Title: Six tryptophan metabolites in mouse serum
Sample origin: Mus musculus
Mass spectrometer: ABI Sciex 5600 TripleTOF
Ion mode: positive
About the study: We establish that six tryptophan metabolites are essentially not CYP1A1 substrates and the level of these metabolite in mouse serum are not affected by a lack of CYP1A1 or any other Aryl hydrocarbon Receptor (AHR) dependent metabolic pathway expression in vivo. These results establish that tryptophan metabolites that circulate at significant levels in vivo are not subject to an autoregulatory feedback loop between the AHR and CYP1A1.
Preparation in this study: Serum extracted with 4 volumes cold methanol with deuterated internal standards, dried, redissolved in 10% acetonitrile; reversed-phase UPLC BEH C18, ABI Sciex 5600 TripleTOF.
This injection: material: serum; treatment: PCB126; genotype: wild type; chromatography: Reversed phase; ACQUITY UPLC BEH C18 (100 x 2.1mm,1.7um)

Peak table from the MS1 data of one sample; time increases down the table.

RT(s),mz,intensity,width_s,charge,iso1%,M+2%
784,554.364,6.6e2,29,-,-,-
784,476.304,6.4e2,19,-,-,-
784,642.410,4.5e2,59,-,-,-
786,546.321,2.1e3,14,-,-,-
786,539.343,1.8e3,78,-,-,-
786,371.237,1.2e3,19,-,-,-
786,307.188,1.2e3,62,-,-,-
786,279.187,9.8e2,33,-,-,-
786,643.449,9.0e2,26,-,-,-
786,384.296,8.5e2,69,-,-,-
786,429.247,7.6e2,69,-,-,-
786,728.485,7.0e2,26,-,-,-
786,801.555,6.8e2,31,-,-,-
786,298.245,6.5e2,12,-,-,-
786,382.244,6.2e2,74,-,-,-
786,614.449,6.2e2,21,-,-,-
786,677.408,6.0e2,69,-,-,-
786,371.173,5.4e2,21,-,-,-
786,394.303,5.3e2,26,-,-,-
786,487.194,5.3e2,12,-,-,-
786,209.190,5.0e2,29,-,-,-
786,78.999,4.4e2,38,-,-,-
789,209.117,1.4e3,12,-,-,-
789,179.143,1.3e3,10,-,-,-
789,581.391,8.9e2,40,-,-,-
789,474.263,8.8e2,12,-,-,-
789,741.499,7.8e2,71,-,-,-
789,562.353,7.0e2,38,-,-,-
789,287.152,6.4e2,14,-,-,-
789,217.105,5.1e2,97,-,-,-
791,529.376,5.4e2,33,-,-,-
791,443.260,4.7e2,19,-,-,-
791,313.143,4.7e2,33,-,-,-
791,141.958,4.0e2,14,-,-,-
794,297.243,2.2e3,29,-,-,-
794,83.997,1.5e3,97,-,-,-
794,498.328,1.3e3,24,-,-,-
794,319.224,1.2e3,48,1,34,-
794,279.182,9.9e2,78,-,-,-
794,672.448,7.6e2,33,-,-,-
794,655.462,7.3e2,38,-,-,-
794,646.470,6.7e2,12,-,-,-
794,601.438,6.7e2,48,-,-,-
794,324.201,5.9e2,83,-,-,-
794,585.402,5.8e2,17,-,-,-
794,108.080,5.1e2,76,-,-,-
794,90.507,4.9e2,62,-,-,-
794,243.885,4.5e2,50,-,-,-
794,145.954,4.4e2,71,-,-,-
794,313.905,4.2e2,36,-,-,-
796,536.335,1.7e3,10,-,-,-
796,285.205,9.6e2,14,-,-,-
796,657.429,9.2e2,36,-,-,-
796,540.372,8.1e2,21,-,-,-
796,602.448,6.1e2,10,-,-,-
796,323.220,5.8e2,50,-,-,-
796,181.158,5.6e2,17,-,-,-
796,60.044,5.5e2,119,-,-,-
796,100.956,4.0e2,59,-,-,-
798,321.240,1.3e3,36,-,-,-
798,345.244,1.2e3,10,-,-,-
798,459.344,1.1e3,12,-,-,-
798,253.216,1.1e3,10,-,-,-
798,329.232,9.5e2,14,-,-,-
798,535.337,9.0e2,29,-,-,-
798,393.298,8.4e2,24,-,-,-
798,543.394,7.9e2,12,-,-,-
798,413.269,7.2e2,12,-,-,-
798,361.235,7.0e2,12,-,-,-
798,308.203,5.0e2,38,-,-,-
798,231.159,3.8e2,17,-,-,-
801,249.184,2.1e3,12,-,-,-
801,333.205,1.1e3,67,-,-,-
801,495.319,1.0e3,17,-,-,-
801,309.205,1.0e3,62,-,-,-
801,310.230,9.1e2,21,-,-,-
801,332.280,8.2e2,19,-,-,-
801,515.365,8.1e2,10,-,-,-
801,437.278,8.0e2,19,-,-,-
801,481.333,7.2e2,26,-,-,-
801,182.962,6.2e2,69,-,-,-
801,613.406,5.5e2,26,-,-,-
803,338.224,1.2e3,19,-,-,-
803,493.351,7.7e2,10,-,-,-
803,311.221,7.4e2,88,-,-,-
803,98.961,7.1e2,97,-,-,-
803,369.265,6.9e2,36,-,-,-
803,327.179,6.3e2,131,-,-,-
806,321.203,8.3e2,17,-,-,-
806,659.480,7.0e2,52,-,-,-
808,203.143,2.0e3,12,-,-,-
808,454.304,1.6e3,69,-,-,-
810,664.230,1.9e3,14,-,-,-
810,480.306,1.7e3,24,-,-,-
810,626.279,1.5e3,12,-,-,-
810,405.285,9.3e2,48,-,-,-
813,485.235,2.0e3,19,-,-,-
813,371.202,1.9e3,14,-,-,-
813,670.446,1.7e3,12,-,-,-
813,289.201,1.7e3,17,-,-,-
